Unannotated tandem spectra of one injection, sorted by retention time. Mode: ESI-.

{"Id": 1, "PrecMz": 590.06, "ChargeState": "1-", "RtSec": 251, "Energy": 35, "mz": [207.03, 207.97, 288.20, 304.10, 305.22, 346.65, 348.92, 448.87, 449.69, 451.68, 452.83, 454.97, 497.06, 497.71, 498.73, 504.68, 519.89, 520.74, 522.15, 522.87, 531.31, 532.03, 532.98, 542.02, 543.55, 544.60, 545.80, 588.38], "intensity": [84, 3, 5, 76, 17, 4, 11, 100, 5, 4, 6, 5, 7, 5, 9, 5, 6, 13, 31, 95, 4, 88, 20, 12, 42, 13, 10, 5]}

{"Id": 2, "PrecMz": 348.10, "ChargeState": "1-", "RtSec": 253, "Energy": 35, "mz": [206.94, 208.08, 278.90, 290.92, 304.03, 305.09], "intensity": [97, 3, 3, 32, 100, 6]}

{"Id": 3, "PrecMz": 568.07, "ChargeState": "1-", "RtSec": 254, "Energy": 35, "mz": [207.03, 304.06, 347.89, 496.95, 498.84, 500.68, 520.68, 521.98, 534.72], "intensity": [18, 20, 100, 4, 8, 7, 4, 4, 3]}

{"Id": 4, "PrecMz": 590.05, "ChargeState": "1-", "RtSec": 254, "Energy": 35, "mz": [207.09, 207.97, 218.73, 304.08, 305.11, 369.49, 391.09, 426.84, 448.86, 449.88, 452.52, 454.85, 462.60, 464.75, 487.62, 496.91, 499.58, 505.77, 520.21, 520.88, 522.74, 531.87, 532.83, 542.25, 542.92, 543.72, 545.72, 546.63], "intensity": [88, 12, 11, 81, 9, 6, 6, 6, 73, 22, 12, 8, 10, 5, 7, 12, 6, 6, 24, 6, 100, 82, 28, 5, 23, 22, 6, 7]}

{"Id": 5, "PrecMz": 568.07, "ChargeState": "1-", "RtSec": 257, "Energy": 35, "mz": [207.07, 218.87, 304.15, 347.75, 348.93, 380.26, 432.64, 500.64, 508.81, 520.71, 521.77, 522.71], "intensity": [15, 5, 14, 100, 4, 4, 8, 11, 4, 5, 9, 8]}

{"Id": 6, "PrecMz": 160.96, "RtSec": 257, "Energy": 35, "mz": [89.02, 115.13, 116.01, 117.00, 117.97, 124.93, 125.95, 130.95, 132.16, 132.97, 142.72, 144.29, 145.17, 160.92], "intensity": [4, 3, 17, 4, 6, 59, 6, 4, 2, 18, 2, 3, 6, 100]}

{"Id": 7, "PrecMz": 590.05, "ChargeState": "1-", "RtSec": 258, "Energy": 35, "mz": [207.07, 208.10, 304.05, 305.11, 316.70, 348.81, 353.84, 370.06, 448.78, 449.77, 452.50, 460.87, 462.71, 487.69, 496.72, 497.79, 520.88, 522.22, 522.89, 532.02, 533.11, 542.10, 543.54, 545.26, 545.95, 556.35, 567.33, 569.85], "intensity": [84, 8, 93, 8, 10, 5, 7, 5, 85, 33, 12, 5, 16, 6, 29, 10, 30, 49, 100, 91, 27, 12, 13, 5, 5, 4, 5, 5]}

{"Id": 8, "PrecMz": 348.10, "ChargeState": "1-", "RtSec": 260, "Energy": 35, "mz": [206.98, 208.05, 278.91, 290.84, 303.99, 305.10], "intensity": [94, 3, 4, 32, 100, 7]}

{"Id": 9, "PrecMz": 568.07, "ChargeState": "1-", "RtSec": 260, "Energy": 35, "mz": [207.07, 218.81, 304.08, 324.84, 347.85, 432.73, 500.77, 510.70, 520.83, 521.82, 522.64], "intensity": [20, 4, 17, 3, 100, 3, 10, 3, 7, 10, 4]}

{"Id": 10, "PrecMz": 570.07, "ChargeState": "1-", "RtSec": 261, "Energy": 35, "mz": [207.05, 207.98, 304.01, 305.15, 347.86, 348.91, 349.85, 432.86, 434.70, 486.49, 500.68, 501.99, 502.73, 510.87, 522.25, 523.00, 524.93], "intensity": [26, 4, 19, 5, 100, 21, 5, 5, 6, 7, 11, 5, 10, 4, 4, 10, 10]}

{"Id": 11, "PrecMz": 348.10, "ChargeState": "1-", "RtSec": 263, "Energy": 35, "mz": [206.93, 207.87, 278.87, 290.92, 304.07, 305.11], "intensity": [100, 4, 4, 30, 89, 8]}

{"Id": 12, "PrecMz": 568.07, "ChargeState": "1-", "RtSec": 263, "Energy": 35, "mz": [206.93, 218.94, 304.00, 347.75, 348.74, 432.70, 510.99, 520.68, 521.91, 522.78], "intensity": [22, 3, 23, 100, 6, 5, 4, 3, 6, 5]}

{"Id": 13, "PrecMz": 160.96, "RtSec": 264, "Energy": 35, "mz": [84.92, 88.66, 92.84, 101.04, 114.80, 115.93, 116.98, 120.97, 124.77, 126.11, 131.00, 133.03, 160.88], "intensity": [4, 2, 2, 7, 2, 2, 3, 2, 48, 4, 13, 2, 100]}

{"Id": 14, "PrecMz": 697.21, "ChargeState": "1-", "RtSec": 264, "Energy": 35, "mz": [232.88, 347.94, 460.03, 476.51, 493.97, 537.86, 540.86, 560.15, 562.00, 574.91, 575.90, 593.01, 593.94, 596.34, 599.30, 600.49, 601.56, 607.57, 618.94, 628.33, 638.70, 640.30, 640.94, 649.49, 652.59, 653.24, 659.11, 679.39], "intensity": [14, 100, 10, 9, 10, 38, 9, 17, 7, 20, 8, 73, 28, 8, 49, 49, 38, 9, 38, 9, 23, 21, 29, 12, 27, 35, 11, 11]}

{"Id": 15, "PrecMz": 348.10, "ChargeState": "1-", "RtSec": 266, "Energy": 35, "mz": [206.97, 208.09, 278.93, 290.86, 304.03, 304.97], "intensity": [94, 4, 3, 31, 100, 5]}

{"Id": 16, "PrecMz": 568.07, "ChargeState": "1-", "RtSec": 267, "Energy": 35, "mz": [207.00, 218.96, 304.05, 347.84, 348.86, 498.83, 500.68, 520.62, 522.77, 524.24], "intensity": [21, 6, 21, 100, 7, 3, 5, 4, 3, 3]}

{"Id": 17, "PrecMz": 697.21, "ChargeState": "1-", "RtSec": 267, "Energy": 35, "mz": [207.00, 304.01, 347.80, 348.52, 400.42, 420.09, 452.93, 460.09, 461.47, 515.13, 538.08, 560.55, 593.01, 594.05, 599.32, 600.39, 601.38, 619.00, 620.08, 628.65, 630.15, 638.64, 640.71, 649.66, 650.58, 651.60, 652.95, 653.96], "intensity": [28, 23, 75, 9, 10, 9, 8, 12, 9, 8, 32, 14, 80, 39, 100, 60, 22, 50, 8, 8, 20, 49, 63, 10, 34, 8, 16, 15]}

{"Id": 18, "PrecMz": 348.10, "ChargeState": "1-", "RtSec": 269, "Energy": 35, "mz": [206.96, 208.01, 278.84, 290.80, 304.00, 305.08], "intensity": [99, 5, 4, 33, 100, 8]}

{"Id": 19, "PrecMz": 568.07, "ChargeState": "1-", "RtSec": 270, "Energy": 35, "mz": [207.00, 218.78, 304.11, 347.83, 348.83, 498.56, 500.54, 510.90, 520.52, 521.84], "intensity": [21, 4, 15, 100, 7, 3, 5, 4, 6, 10]}

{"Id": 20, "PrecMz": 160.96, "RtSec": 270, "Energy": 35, "mz": [58.90, 61.98, 73.15, 84.83, 115.97, 117.08, 124.85, 125.96, 131.08, 134.12, 135.00, 143.12, 143.97, 160.96], "intensity": [5, 2, 2, 5, 6, 8, 52, 7, 4, 2, 2, 2, 2, 100]}

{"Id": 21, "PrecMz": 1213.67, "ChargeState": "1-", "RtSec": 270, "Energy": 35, "mz": [610.13, 710.36, 728.82, 918.57, 973.02, 973.89, 990.63, 1005.81, 1089.02, 1119.76, 1123.40, 1143.58, 1145.38, 1165.08, 1165.83, 1166.83, 1169.77], "intensity": [37, 26, 86, 27, 42, 59, 25, 38, 88, 75, 41, 100, 28, 57, 28, 49, 38]}

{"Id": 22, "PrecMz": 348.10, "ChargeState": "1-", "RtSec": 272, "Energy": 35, "mz": [206.99, 208.11, 290.85, 303.98, 305.03], "intensity": [100, 5, 32, 94, 5]}

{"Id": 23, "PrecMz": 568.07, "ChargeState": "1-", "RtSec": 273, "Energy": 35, "mz": [207.03, 304.01, 322.98, 347.77, 349.03, 498.61, 500.72, 510.98, 520.82, 522.87], "intensity": [10, 19, 8, 100, 5, 4, 3, 4, 5, 4]}

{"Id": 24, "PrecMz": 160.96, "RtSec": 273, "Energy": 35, "mz": [93.06, 102.82, 124.91, 126.01, 130.81, 132.95, 160.96], "intensity": [2, 5, 55, 3, 5, 3, 100]}

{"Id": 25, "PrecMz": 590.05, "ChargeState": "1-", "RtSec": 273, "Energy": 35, "mz": [207.09, 207.87, 218.84, 304.11, 370.13, 433.86, 441.07, 449.03, 450.05, 452.54, 461.01, 496.72, 501.09, 520.89, 522.21, 522.93, 531.94, 532.92, 541.97, 542.76, 543.75, 544.71, 545.49], "intensity": [49, 3, 8, 100, 6, 3, 3, 88, 19, 14, 7, 10, 7, 13, 42, 59, 93, 11, 4, 11, 15, 11, 4]}

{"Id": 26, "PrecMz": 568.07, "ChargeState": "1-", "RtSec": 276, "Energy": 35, "mz": [207.04, 218.68, 304.22, 347.81, 348.90, 498.00, 498.88, 499.89, 500.85, 508.97, 520.04, 520.79, 521.82, 522.85, 550.80], "intensity": [16, 4, 11, 100, 5, 3, 13, 11, 15, 5, 4, 8, 10, 4, 6]}

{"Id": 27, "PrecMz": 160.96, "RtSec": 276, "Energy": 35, "mz": [114.99, 115.94, 116.92, 117.92, 124.98, 130.80, 132.15, 132.93, 160.84], "intensity": [7, 100, 99, 7, 19, 4, 13, 15, 59]}

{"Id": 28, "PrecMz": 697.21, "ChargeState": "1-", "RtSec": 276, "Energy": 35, "mz": [304.02, 347.81, 446.96, 459.57, 494.04, 532.56, 541.29, 561.43, 582.15, 593.09, 594.03, 599.35, 600.22, 600.99, 601.65, 613.37, 619.02, 627.00, 627.83, 628.86, 629.89, 631.39, 649.26, 650.43, 652.01, 653.35, 677.75, 678.98], "intensity": [20, 55, 14, 14, 22, 14, 14, 39, 25, 40, 37, 100, 28, 20, 12, 13, 49, 19, 46, 56, 21, 13, 20, 34, 17, 42, 26, 21]}

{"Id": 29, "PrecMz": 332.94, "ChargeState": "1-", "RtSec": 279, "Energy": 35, "mz": [274.91, 275.90, 288.73], "intensity": [100, 20, 3]}

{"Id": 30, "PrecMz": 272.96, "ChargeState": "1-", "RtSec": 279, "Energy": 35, "mz": [114.97, 158.92, 159.93, 228.20, 228.91, 229.98], "intensity": [5, 100, 14, 3, 24, 6]}

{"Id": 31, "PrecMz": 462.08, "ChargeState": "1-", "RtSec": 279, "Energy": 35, "mz": [206.99, 226.04, 271.98, 275.09, 276.04, 304.02, 338.06, 348.98, 370.01, 371.02, 372.02, 372.99, 392.91, 393.96, 394.88, 404.87, 414.77, 415.99, 416.92, 432.80, 442.81, 443.83, 444.86, 461.73], "intensity": [7, 9, 4, 45, 13, 5, 4, 7, 32, 14, 82, 27, 9, 4, 5, 12, 11, 100, 52, 4, 35, 16, 7, 5]}

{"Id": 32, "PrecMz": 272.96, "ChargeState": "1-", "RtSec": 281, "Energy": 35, "mz": [114.95, 158.91, 159.92, 228.75, 229.83], "intensity": [4, 100, 14, 23, 7]}

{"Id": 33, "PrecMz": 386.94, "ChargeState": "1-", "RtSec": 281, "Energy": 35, "mz": [272.85, 273.83], "intensity": [100, 26]}

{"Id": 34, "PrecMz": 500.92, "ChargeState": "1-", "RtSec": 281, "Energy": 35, "mz": [272.85, 273.87, 384.94, 386.24, 386.85, 387.78], "intensity": [45, 10, 6, 6, 100, 39]}

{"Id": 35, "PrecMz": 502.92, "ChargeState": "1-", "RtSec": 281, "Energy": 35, "mz": [272.93, 273.91, 274.92, 386.78, 387.77, 388.78, 389.91], "intensity": [51, 15, 12, 100, 46, 43, 12]}

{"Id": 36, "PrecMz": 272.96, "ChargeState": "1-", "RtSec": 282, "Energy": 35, "mz": [115.01, 158.93, 159.95, 228.85, 229.91], "intensity": [4, 100, 15, 22, 8]}

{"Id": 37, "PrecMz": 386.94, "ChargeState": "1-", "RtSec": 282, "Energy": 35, "mz": [272.84, 273.93], "intensity": [100, 23]}

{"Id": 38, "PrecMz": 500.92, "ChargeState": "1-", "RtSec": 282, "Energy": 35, "mz": [272.82, 273.87, 384.99, 386.81, 387.74], "intensity": [46, 10, 4, 100, 40]}

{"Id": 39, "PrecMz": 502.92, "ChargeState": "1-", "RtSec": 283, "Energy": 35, "mz": [272.91, 273.94, 274.90, 386.77, 387.78, 388.78, 389.83], "intensity": [47, 13, 10, 100, 45, 44, 12]}

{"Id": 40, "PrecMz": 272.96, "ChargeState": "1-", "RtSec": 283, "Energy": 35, "mz": [115.01, 158.88, 159.84, 228.82, 229.91], "intensity": [5, 100, 16, 24, 6]}

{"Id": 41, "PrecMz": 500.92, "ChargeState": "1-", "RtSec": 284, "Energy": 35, "mz": [272.88, 273.97, 386.78, 387.78], "intensity": [40, 9, 100, 39]}

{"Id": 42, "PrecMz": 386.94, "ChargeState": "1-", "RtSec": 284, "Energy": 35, "mz": [272.90, 273.97], "intensity": [100, 24]}

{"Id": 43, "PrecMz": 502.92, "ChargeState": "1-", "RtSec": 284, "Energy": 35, "mz": [272.90, 273.96, 274.88, 386.74, 387.80, 388.79, 389.80], "intensity": [46, 15, 14, 100, 47, 44, 10]}

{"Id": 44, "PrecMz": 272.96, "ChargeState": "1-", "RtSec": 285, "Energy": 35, "mz": [114.97, 158.90, 159.99, 228.85, 229.92], "intensity": [4, 100, 13, 25, 7]}

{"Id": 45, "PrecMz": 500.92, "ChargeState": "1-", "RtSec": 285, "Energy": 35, "mz": [272.91, 274.01, 384.82, 386.74, 387.83], "intensity": [42, 11, 3, 100, 40]}

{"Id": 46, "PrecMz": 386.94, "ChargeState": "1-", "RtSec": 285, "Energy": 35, "mz": [272.83, 273.87], "intensity": [100, 29]}

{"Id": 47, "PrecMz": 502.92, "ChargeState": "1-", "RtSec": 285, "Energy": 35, "mz": [158.97, 272.84, 273.85, 274.96, 386.81, 387.76, 388.77, 389.86], "intensity": [3, 50, 15, 15, 100, 48, 53, 14]}

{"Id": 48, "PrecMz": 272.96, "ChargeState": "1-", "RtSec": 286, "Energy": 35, "mz": [115.00, 158.91, 159.99, 228.79, 229.83], "intensity": [4, 100, 14, 23, 6]}

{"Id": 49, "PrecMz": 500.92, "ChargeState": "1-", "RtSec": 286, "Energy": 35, "mz": [272.87, 274.02, 384.90, 386.73, 387.82], "intensity": [41, 10, 3, 100, 38]}

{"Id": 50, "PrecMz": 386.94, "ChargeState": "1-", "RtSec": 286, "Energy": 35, "mz": [272.90, 273.89], "intensity": [100, 24]}

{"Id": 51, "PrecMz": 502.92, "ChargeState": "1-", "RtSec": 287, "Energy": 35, "mz": [272.83, 273.94, 274.98, 386.79, 387.76, 388.78, 389.82], "intensity": [48, 16, 13, 100, 48, 52, 14]}

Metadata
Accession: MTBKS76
